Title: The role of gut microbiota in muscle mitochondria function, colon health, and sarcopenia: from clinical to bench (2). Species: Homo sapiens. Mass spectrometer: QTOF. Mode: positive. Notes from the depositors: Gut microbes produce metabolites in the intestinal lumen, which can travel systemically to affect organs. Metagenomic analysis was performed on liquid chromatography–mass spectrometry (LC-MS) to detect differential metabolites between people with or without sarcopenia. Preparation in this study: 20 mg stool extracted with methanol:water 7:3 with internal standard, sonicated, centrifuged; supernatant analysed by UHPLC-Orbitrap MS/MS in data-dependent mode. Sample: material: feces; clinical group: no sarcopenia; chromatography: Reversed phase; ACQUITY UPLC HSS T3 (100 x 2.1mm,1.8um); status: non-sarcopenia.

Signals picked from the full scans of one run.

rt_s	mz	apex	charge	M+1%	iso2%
131	473.1	3.0e3	1	18	10
132	284.2	4.3e3	1	19	-
132	237.1	2.4e3	1	23	-
133	111.0	7.3e3	1	8	5
133	225.1	3.0e3	-	-	-
133	387.1	2.8e3	1	19	-
133	255.1	2.5e3	1	14	-
134	188.1	2.2e4	1	5	-
134	245.1	9.8e3	1	7	-
134	222.1	5.8e3	-	-	-
134	267.1	4.4e3	1	10	-
135	170.1	4.1e3	1	22	-
135	501.2	2.2e3	1	26	-
135	185.1	2.2e3	-	-	-
136	159.0	2.8e3	-	-	-
136	282.1	2.6e3	1	18	-
137	99.0	4.6e4	-	-	-
137	187.1	3.8e4	1	6	-
137	209.1	1.0e4	-	-	-
137	145.1	6.7e3	-	-	-
137	86.1	3.3e3	-	-	-
137	128.1	2.5e3	-	-	-
137	142.1	2.1e3	-	-	-
138	275.1	2.6e3	-	-	-
138	105.1	2.2e3	-	-	-
139	290.1	2.3e3	-	-	-
140	193.1	2.4e3	-	-	-
141	159.0	2.4e3	-	-	-
141	210.1	6.4e3	1	11	-
141	192.1	5.9e3	-	-	-
141	193.1	3.3e3	-	-	-
141	109.0	2.3e3	-	-	-
142	99.0	4.3e4	-	-	-
142	188.1	8.5e3	1	12	-
142	205.1	5.4e3	1	10	-
143	261.1	4.4e4	1	6	1
143	239.1	2.8e4	1	6	-
143	277.1	2.9e3	1	13	-
143	256.2	2.4e3	-	-	-
143	231.2	2.0e3	-	-	-
145	222.1	6.2e3	1	15	-
145	156.0	2.1e3	-	-	-
146	200.0	1.2e4	1	9	26
146	154.0	7.9e3	-	-	-
146	159.0	2.4e3	1	21	-
147	271.1	2.4e3	-	-	-
148	121.1	1.1e4	-	-	-
148	249.1	2.6e3	-	-	-
148	181.1	3.7e3	1	9	-
149	187.2	2.0e5	1	6	-
149	86.1	9.2e3	1	5	-
149	170.2	4.7e3	1	11	-
150	159.0	2.3e3	-	-	-
151	380.1	3.4e3	1	18	-
152	100.1	4.6e3	-	-	-
153	366.1	4.0e3	1	16	-
154	406.2	5.6e4	1	14	2
155	244.6	4.2e3	-	-	-
155	488.2	2.7e3	1	27	-
155	159.0	2.2e3	-	-	-
156	319.1	2.7e3	1	11	-
159	324.1	6.6e4	1	12	1
159	559.2	2.1e3	1	35	-
160	305.2	3.9e4	1	7	1
160	300.2	2.1e4	1	9	-
160	283.2	1.5e4	1	10	-
160	421.2	1.2e4	1	16	3
160	321.1	3.3e3	1	13	-
161	248.1	2.9e3	-	-	-
163	201.2	1.5e4	1	9	-
163	223.1	3.9e3	-	-	-
164	355.1	3.2e3	1	20	-
165	488.2	3.4e3	1	28	-
165	114.1	3.5e3	-	-	-
166	210.1	2.5e3	-	-	-
168	465.2	2.0e3	-	-	-
169	298.1	5.6e3	1	13	-
169	157.0	2.3e3	-	-	-
169	196.1	8.4e3	1	11	-
169	102.0	2.4e3	-	-	-
170	922.0	1.4e5	-	-	-
170	130.2	2.0e3	-	-	-
173	344.2	3.4e4	1	9	1
173	349.2	2.5e4	1	11	2
173	327.2	6.4e3	1	15	-
173	365.2	3.0e3	1	16	-
173	335.2	2.1e3	1	21	-
174	157.0	2.5e3	-	-	-
176	435.2	5.0e3	1	16	-
179	195.1	1.2e4	1	8	-
180	428.2	2.5e3	-	-	-
181	433.2	4.7e3	1	21	-
182	237.1	8.2e3	-	-	-
182	107.1	5.2e3	1	9	-
183	472.2	7.7e5	1	26	2
183	236.6	2.8e4	1	5	-
183	153.6	2.6e4	1	2	-
183	306.1	1.6e4	1	15	-
183	167.1	1.3e4	1	7	-
183	324.1	5.9e3	1	17	-
183	255.6	3.3e3	-	-	-
183	943.4	3.2e3	1	47	12
183	154.1	4.3e3	-	-	-
183	149.1	3.0e3	1	8	-
185	393.2	3.2e4	1	10	2
185	388.3	2.3e4	1	10	-
185	409.2	5.6e3	1	14	-
185	371.2	2.0e3	-	-	-
186	472.2	6.0e5	-	-	-
187	99.0	3.3e4	1	2	-
191	477.2	1.8e4	1	14	-
192	99.0	3.3e4	-	-	-
194	99.0	3.3e4	-	-	-
194	432.3	7.1e4	1	13	2
195	437.2	3.4e4	1	12	2
195	453.2	4.3e3	1	16	-
195	415.3	2.4e3	1	18	-
195	99.0	3.1e4	-	-	-
198	99.0	3.4e4	-	-	-
198	235.2	8.9e5	1	13	-
198	86.1	3.9e4	1	4	-
199	257.2	3.3e3	-	-	-
199	516.3	3.3e4	1	17	3
200	521.3	4.2e4	1	13	2
200	537.2	2.5e3	1	19	-
201	227.1	1.4e4	1	11	-
202	472.2	8.2e3	-	-	-
203	476.3	1.1e5	1	13	2
203	481.3	4.3e4	1	13	2
203	497.2	4.8e3	1	18	-
205	922.0	1.2e5	-	-	-
208	560.3	9.0e4	1	16	2
208	565.3	6.2e4	1	14	2
208	581.3	4.1e3	1	21	-
208	473.2	2.6e3	1	21	-
209	516.3	2.4e3	1	21	-
209	507.3	2.1e3	1	25	-
211	520.3	1.6e5	1	15	2
211	525.3	5.8e4	1	14	2
211	541.3	6.6e3	1	17	-
212	267.1	5.2e3	1	12	8
212	146.1	4.7e3	1	9	-
212	227.1	2.1e3	-	-	-
212	209.1	2.0e3	-	-	-
213	648.4	2.1e3	1	26	-
215	604.4	1.4e5	1	18	3
215	609.3	8.1e4	1	17	2
215	625.3	5.5e3	1	23	8
215	101.9	2.1e3	-	-	-
216	99.0	2.7e4	-	-	-
216	560.3	4.0e3	1	24	-
218	564.4	1.6e5	1	17	2
218	569.3	6.2e4	1	16	2
218	585.3	7.0e3	1	20	-
219	400.2	2.6e5	1	18	1
219	200.6	5.6e4	1	2	-
219	201.1	1.2e4	-	-	-
219	153.6	8.3e3	-	-	-
219	692.4	2.7e3	1	28	-
219	305.2	2.2e3	-	-	-
220	170.1	2.2e3	-	-	-
221	648.4	1.5e5	1	22	3
221	653.3	8.6e4	1	18	3
221	669.3	6.8e3	1	21	8
223	604.4	4.5e3	1	24	-
223	609.3	2.3e3	1	28	-
224	608.4	1.6e5	1	19	2
224	613.3	5.8e4	1	18	2
224	629.3	6.0e3	1	21	8
225	99.0	2.4e4	-	-	-
225	736.4	2.3e3	1	35	-
226	692.4	1.1e5	1	31	4
226	251.2	3.1e3	1	14	-
227	697.4	7.2e4	1	21	3
227	357.7	2.4e3	-	-	-
227	713.3	6.6e3	1	21	8
228	616.3	2.3e4	-	-	-
229	544.1	2.0e3	1	22	-
229	648.4	4.2e3	1	23	-
229	653.3	2.2e3	1	30	-
230	652.4	1.1e5	1	21	3
230	657.4	3.8e4	1	19	3
230	673.3	4.3e3	1	23	10
231	614.3	3.2e3	1	32	-
232	736.4	1.2e5	1	26	4
232	382.2	2.1e3	-	-	-
232	741.4	6.0e4	1	23	3
232	757.4	5.0e3	1	28	10
232	377.2	3.2e3	1	11	25
233	134.1	2.9e3	-	-	-
233	616.3	9.7e4	1	26	3
233	146.1	4.9e3	1	8	-
233	974.6	2.4e3	1	35	12
234	498.8	2.9e3	1	15	-
234	496.3	2.7e3	1	17	-
235	696.4	7.7e4	1	21	3
235	701.4	2.3e4	1	21	4
235	692.4	3.5e3	1	24	-
235	717.4	3.5e3	1	22	-
235	271.1	2.6e3	-	-	-
235	359.7	2.3e3	-	-	-
235	357.2	2.2e3	-	-	-
236	404.2	2.2e3	1	23	-
237	780.5	8.5e4	1	25	4
237	785.4	3.6e4	1	23	4
237	520.8	7.6e3	1	16	-
237	518.3	7.4e3	1	16	-
237	401.7	7.3e3	1	10	-
237	399.2	6.1e3	1	10	-
237	518.8	3.5e3	1	8	-
237	521.3	3.4e3	-	-	-
237	801.4	3.0e3	1	28	13
237	404.2	3.0e3	-	-	-
237	1018.6	2.6e3	1	46	-
237	1023.6	2.6e3	1	40	-
237	402.2	2.4e3	-	-	-
237	399.7	2.2e3	-	-	-
238	370.1	6.6e4	1	10	2
238	523.3	2.7e3	1	16	-
238	99.0	2.1e4	-	-	-
239	614.3	2.7e3	1	30	-
239	745.4	1.3e4	1	22	5
239	379.2	3.2e3	-	-	-
239	381.7	3.0e3	1	14	-
240	740.5	4.6e4	1	22	4
240	736.4	2.5e3	1	31	-
240	540.3	1.4e4	1	15	-
241	542.8	1.3e4	1	15	-
241	540.8	6.9e3	1	7	-
241	500.2	6.4e3	1	24	-
241	1062.6	5.6e3	1	40	9
241	1067.6	3.5e3	1	39	12
241	543.3	5.7e3	1	13	-
241	545.3	4.0e3	1	16	-
242	824.5	5.6e4	1	25	4
242	829.4	2.1e4	1	25	5
242	421.3	6.4e3	1	11	-
242	423.7	6.2e3	1	10	-
242	421.8	2.4e3	-	-	-
242	424.2	2.3e3	-	-	-
242	426.2	2.3e3	-	-	-
242	845.4	2.2e3	1	32	-
242	498.2	6.4e3	1	22	-
243	567.3	6.1e3	1	17	-
243	567.8	2.9e3	-	-	-
244	562.3	2.7e4	1	14	-
244	564.8	2.5e4	1	14	-
244	784.5	1.8e4	1	24	-
244	562.8	1.2e4	1	9	-
244	565.3	1.1e4	1	8	-
244	789.4	5.7e3	1	27	-
244	401.3	3.3e3	-	-	-
244	572.8	2.7e3	1	23	-
244	403.7	3.0e3	1	13	-
244	146.1	2.0e3	-	-	-
246	868.5	3.0e4	1	29	5
246	873.5	1.0e4	1	27	7
246	443.3	6.9e3	1	12	-
246	445.8	6.4e3	1	13	-
246	443.8	2.7e3	-	-	-
246	446.3	2.4e3	-	-	-
246	448.2	2.1e3	1	24	-
247	584.4	3.3e4	1	16	1
247	586.8	3.2e4	1	15	-
247	587.3	1.5e4	1	8	-
247	584.9	1.5e4	1	10	-
247	589.8	4.6e3	1	8	-
247	594.8	3.5e3	1	28	-
247	597.3	2.1e3	1	29	-
247	589.3	8.5e3	1	18	-
247	243.1	2.9e3	-	-	-
248	922.0	1.1e5	-	-	-
248	828.5	9.0e3	1	27	-
248	833.5	2.9e3	1	31	-
248	423.3	2.3e3	-	-	-
248	425.8	2.2e3	-	-	-
249	465.8	2.0e3	-	-	-
250	606.4	4.1e4	1	16	1
250	608.8	4.1e4	1	17	1
250	609.3	2.1e4	1	8	-
250	606.9	2.1e4	1	8	-
250	99.0	1.7e4	-	-	-
250	912.5	1.2e4	1	30	7
250	611.3	1.0e4	1	20	-
250	611.8	5.9e3	1	9	-
250	917.5	4.9e3	1	34	9
250	465.3	4.5e3	1	14	-
250	467.8	4.2e3	1	13	-
250	616.8	4.2e3	1	30	-
250	617.3	2.2e3	1	26	-
250	619.3	2.5e3	1	31	-
251	99.0	1.9e4	-	-	-
252	445.3	2.0e3	-	-	-
252	872.5	3.5e3	1	32	-
252	641.3	2.5e3	1	38	-
253	628.4	4.9e4	1	16	1
253	630.9	4.5e4	1	16	1
253	628.9	2.5e4	1	7	-
253	631.4	2.4e4	1	9	-
253	633.3	1.3e4	1	18	-
253	633.8	6.9e3	1	10	-
253	638.8	4.7e3	1	26	-
253	639.3	2.6e3	1	22	-
253	672.9	1.0e4	-	-	-
253	956.6	4.6e3	1	38	8
253	487.3	3.4e3	1	20	-
253	489.8	3.0e3	-	-	-
253	961.5	2.1e3	1	42	-
255	650.4	5.3e4	1	19	1
255	652.9	5.2e4	1	17	1
255	650.9	3.2e4	1	7	-
255	653.4	2.9e4	1	8	-
255	655.4	1.3e4	1	20	-
255	655.9	6.5e3	1	12	-
255	660.9	5.3e3	1	29	-
255	661.4	3.2e3	1	15	-
255	663.3	3.1e3	1	34	-
255	663.8	2.1e3	1	19	-
256	672.4	3.2e4	-	-	-
256	99.0	1.8e4	-	-	-
257	716.9	6.4e3	-	-	-
257	218.2	4.6e3	-	-	-
258	672.4	5.2e4	1	21	1
258	674.9	4.8e4	1	20	1
258	672.9	3.1e4	1	8	-
258	675.4	2.8e4	1	8	-
258	677.4	1.4e4	1	21	-
258	677.9	7.3e3	1	11	-
258	682.9	5.0e3	1	30	-
258	685.4	3.5e3	1	28	-
258	683.4	3.4e3	1	15	-
258	685.9	2.1e3	1	20	-
258	716.4	1.4e4	-	-	-
260	696.9	4.3e4	1	19	1
260	694.4	4.2e4	1	20	1
260	694.9	2.5e4	1	9	-
260	697.4	2.4e4	1	10	-
260	699.4	1.2e4	1	23	-
260	699.9	6.9e3	1	11	-
260	704.9	4.6e3	1	31	-
260	707.4	3.1e3	1	29	-
260	705.4	2.8e3	1	25	-
261	185.1	4.8e4	1	5	-
262	163.1	9.0e3	-	-	-
262	261.1	3.1e3	1	12	-
262	89.1	3.1e3	-	-	-
262	729.4	2.5e3	1	37	-
263	716.4	4.2e4	1	22	2
263	718.9	3.9e4	1	20	2
263	716.9	2.5e4	1	11	-
263	719.4	2.2e4	1	10	-
263	721.4	9.2e3	1	27	-
263	721.9	5.5e3	1	17	-
263	726.9	4.3e3	1	35	-
263	727.4	2.9e3	1	22	-
263	760.5	1.3e4	-	-	-
263	107.1	3.2e3	-	-	-
264	448.3	5.0e3	1	24	-
265	740.9	3.7e4	1	24	2
265	741.4	2.5e4	1	10	-
265	99.0	1.3e4	-	-	-
265	743.4	8.5e3	1	27	-
265	743.9	5.6e3	1	12	-
265	748.9	4.5e3	1	32	-
265	749.4	2.7e3	1	31	-
265	751.4	2.4e3	1	37	-
265	738.4	4.6e4	1	24	2
265	739.0	3.2e4	1	9	-
265	281.0	3.3e3	1	13	-
266	808.0	2.0e3	-	-	-
266	361.2	2.6e3	1	24	-
267	182.1	2.5e3	-	-	-
267	760.5	4.2e4	1	26	2
267	762.9	3.5e4	1	23	2
267	761.0	2.8e4	1	10	-
267	763.4	2.2e4	1	12	-
267	765.4	7.2e3	1	29	-
267	765.9	5.1e3	1	14	-
267	770.9	4.1e3	1	33	-
267	808.0	3.4e3	-	-	-
267	771.4	2.9e3	1	26	-
267	773.4	2.3e3	1	33	-
268	178.1	3.7e3	1	17	-
269	782.5	3.1e4	1	26	2
269	785.0	2.7e4	1	26	2
269	783.0	2.1e4	1	11	-
269	237.2	1.9e4	1	9	-
269	785.5	1.8e4	1	13	-
269	787.4	6.3e3	1	30	-
269	178.1	5.2e3	1	12	-
269	787.9	4.8e3	1	15	-
269	259.1	3.3e3	1	14	-
269	792.9	3.2e3	1	40	-
269	177.1	2.7e3	-	-	-
269	793.4	2.3e3	1	20	-
271	809.9	3.8e3	1	14	-
271	804.5	2.5e4	1	29	2
271	807.0	2.0e4	1	27	3
271	805.0	1.8e4	1	10	-
271	807.5	1.5e4	1	13	-
